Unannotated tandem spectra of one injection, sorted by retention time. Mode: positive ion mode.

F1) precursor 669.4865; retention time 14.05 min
> 30 %: m/z 669.487
5–30 %: m/z 150.126, 158.961, 469.331, 667.457, 667.766
≤ 5 %: m/z 226.950, 255.057, 292.191, 423.933, 498.904, 511.363, 601.568, 630.533, 665.698, 666.503, 667.127, 667.675

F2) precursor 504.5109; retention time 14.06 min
> 30 %: m/z 184.888, 504.514
5–30 %: m/z 129.987, 135.007, 216.926, 226.959, 256.277, 267.956, 274.943, 307.156, 358.318, 437.239, 438.246, 446.488, 465.347, 498.393, 501.367, 502.342

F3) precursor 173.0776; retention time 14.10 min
> 30 %: m/z 173.077
5–30 %: m/z 131.164, 150.975
≤ 5 %: m/z 132.077, 134.096, 160.091, 171.131

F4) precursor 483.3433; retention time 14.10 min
> 30 %: m/z 483.344
5–30 %: m/z 150.133, 218.153, 400.945, 480.250, 480.548, 481.326, 481.481, 481.551
≤ 5 %: m/z 158.105, 203.143, 216.926, 218.912, 285.914, 401.092, 410.473, 416.966, 465.536

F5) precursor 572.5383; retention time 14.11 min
> 30 %: m/z 572.536
5–30 %: m/z 94.065, 97.104, 119.086, 189.161, 201.160, 217.114, 226.950, 243.207, 243.225, 286.982, 298.312, 390.178, 469.329, 504.301, 512.521, 531.529, 554.521

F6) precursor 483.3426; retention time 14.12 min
> 30 %: m/z 483.343
5–30 %: m/z 200.136, 229.056, 343.185, 433.004, 453.403, 480.549, 481.556
≤ 5 %: m/z 296.332, 317.915, 347.898, 441.280, 463.378, 476.185, 477.430, 477.711, 481.257, 481.813

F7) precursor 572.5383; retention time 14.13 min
> 30 %: m/z 572.536
5–30 %: m/z 95.087, 109.067, 123.090, 130.168, 176.153, 188.153, 225.160, 243.212, 282.323, 306.159, 322.138, 469.331, 484.495, 501.980, 532.475, 554.545, 555.531

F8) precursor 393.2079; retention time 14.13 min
> 30 %: m/z 393.206
5–30 %: m/z 120.998, 129.984, 135.005, 158.970, 167.995, 198.961, 200.945, 226.950, 241.106, 255.929, 260.865, 322.974, 327.036, 375.251, 391.197, 391.233

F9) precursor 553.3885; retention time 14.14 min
> 30 %: m/z 550.630, 551.631, 553.388
5–30 %: m/z 151.127, 216.926, 217.115, 228.247, 298.343, 299.343, 313.178, 469.328, 483.345, 486.973, 494.542, 512.324, 550.553, 550.704, 551.333

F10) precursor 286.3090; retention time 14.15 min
> 30 %: m/z 286.310
5–30 %: m/z 100.076, 133.088, 148.935, 195.117, 216.914, 218.915, 239.147, 245.068, 268.298, 273.144, 284.143, 284.291
≤ 5 %: m/z 158.095, 217.119, 284.325

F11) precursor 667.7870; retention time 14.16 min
> 30 %: m/z 150.125, 226.954, 270.974, 283.263, 362.932, 567.445, 625.521, 664.669, 665.503, 667.788
5–30 %: m/z 123.093, 136.108, 137.118, 264.267, 276.169, 311.286, 568.989, 598.852

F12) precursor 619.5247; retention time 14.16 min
> 30 %: m/z 173.077, 619.526
5–30 %: m/z 150.125, 163.053, 174.084, 219.956, 260.942, 287.940, 455.992, 476.000, 483.346, 485.371, 539.007, 540.005, 553.376, 553.417, 558.022, 617.394

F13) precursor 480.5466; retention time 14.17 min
> 30 %: m/z 480.551
5–30 %: m/z 171.004, 200.954, 212.029, 216.926, 255.277, 256.298, 268.308, 269.120, 284.295, 284.956, 299.362, 311.212, 352.898, 381.321, 411.882, 476.494, 478.403

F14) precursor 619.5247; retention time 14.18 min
> 30 %: m/z 173.080, 175.082, 248.982, 292.937, 331.952, 333.067, 338.347, 391.985, 457.992, 483.349, 519.916, 540.005, 585.481, 616.480, 617.386, 617.501, 617.573, 619.525

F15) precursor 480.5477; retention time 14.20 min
> 30 %: m/z 480.548
5–30 %: m/z 216.926, 217.104, 219.059, 243.936, 256.305, 258.268, 271.312, 296.332, 343.185, 355.145, 409.245, 439.284, 441.310, 462.501, 464.518, 478.377, 478.541

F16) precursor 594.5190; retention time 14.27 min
> 30 %: m/z 594.521
5–30 %: m/z 132.990, 184.889, 225.110, 226.258, 226.949, 283.212, 308.288, 308.319, 422.173, 447.920, 453.451, 465.219, 492.551, 526.933, 591.444, 592.413, 592.542

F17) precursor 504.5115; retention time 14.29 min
> 30 %: m/z 504.517
5–30 %: m/z 175.035, 175.950, 184.891, 200.950, 200.977, 226.968, 240.029, 240.259, 270.974, 282.315, 305.241, 324.909, 354.250, 369.021, 371.160, 398.915, 501.516

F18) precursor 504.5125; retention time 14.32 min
> 30 %: m/z 504.514
5–30 %: m/z 155.064, 228.960, 233.123, 256.302, 266.284, 284.281, 308.319, 309.305, 381.294, 437.233, 467.324, 484.368, 488.520, 502.194, 502.301, 502.446, 502.930

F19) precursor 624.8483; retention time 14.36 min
> 30 %: m/z 622.030
5–30 %: m/z 90.977, 135.005, 158.965, 216.921, 226.951, 311.291, 328.337, 332.995, 352.895, 430.920, 443.957, 455.976, 475.998, 540.013, 621.400, 622.462, 622.623

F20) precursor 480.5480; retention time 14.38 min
> 30 %: m/z 480.551
5–30 %: m/z 113.135, 140.968, 153.056, 184.978, 208.957, 226.943, 243.942, 256.300, 284.332, 313.104, 381.333, 436.482, 464.476, 477.467, 478.334, 478.486, 478.752

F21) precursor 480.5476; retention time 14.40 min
> 30 %: m/z 480.549
5–30 %: m/z 173.073, 222.799, 226.249, 413.257, 478.386
≤ 5 %: m/z 167.088, 184.894, 216.932, 217.102, 244.938, 257.310, 282.312, 404.180, 441.235, 441.302, 478.543, 478.577

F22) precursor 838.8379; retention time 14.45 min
> 30 %: m/z 150.127, 226.950, 702.864
5–30 %: m/z 137.125, 151.133, 158.963, 184.899, 204.141, 217.924, 265.982, 430.913, 544.841, 560.336, 566.902, 583.302, 634.875, 703.868, 770.843

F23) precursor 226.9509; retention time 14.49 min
> 30 %: m/z 90.973, 101.096, 123.120, 145.084, 158.964, 167.073, 168.142, 169.075, 171.100, 183.088, 184.096, 184.199, 184.986, 185.116, 198.126, 210.118, 211.124, 225.137

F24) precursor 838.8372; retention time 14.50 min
> 30 %: m/z 226.951
5–30 %: m/z 134.093, 150.126, 151.127, 184.067, 216.935, 227.951, 270.978, 294.936, 362.923, 420.902, 430.913, 498.907, 500.875, 566.889, 634.872, 702.860, 835.660

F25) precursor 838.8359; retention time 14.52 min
> 30 %: m/z 150.125, 226.950, 362.923
5–30 %: m/z 151.133, 158.962, 252.881, 371.164, 372.042, 428.991, 430.908, 498.897, 566.891, 567.921, 634.880, 702.854, 770.840, 835.660, 836.658

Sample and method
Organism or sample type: Streptococcus pneumoniae
Acquired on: maXis
Run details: material: biofilm extract
Project: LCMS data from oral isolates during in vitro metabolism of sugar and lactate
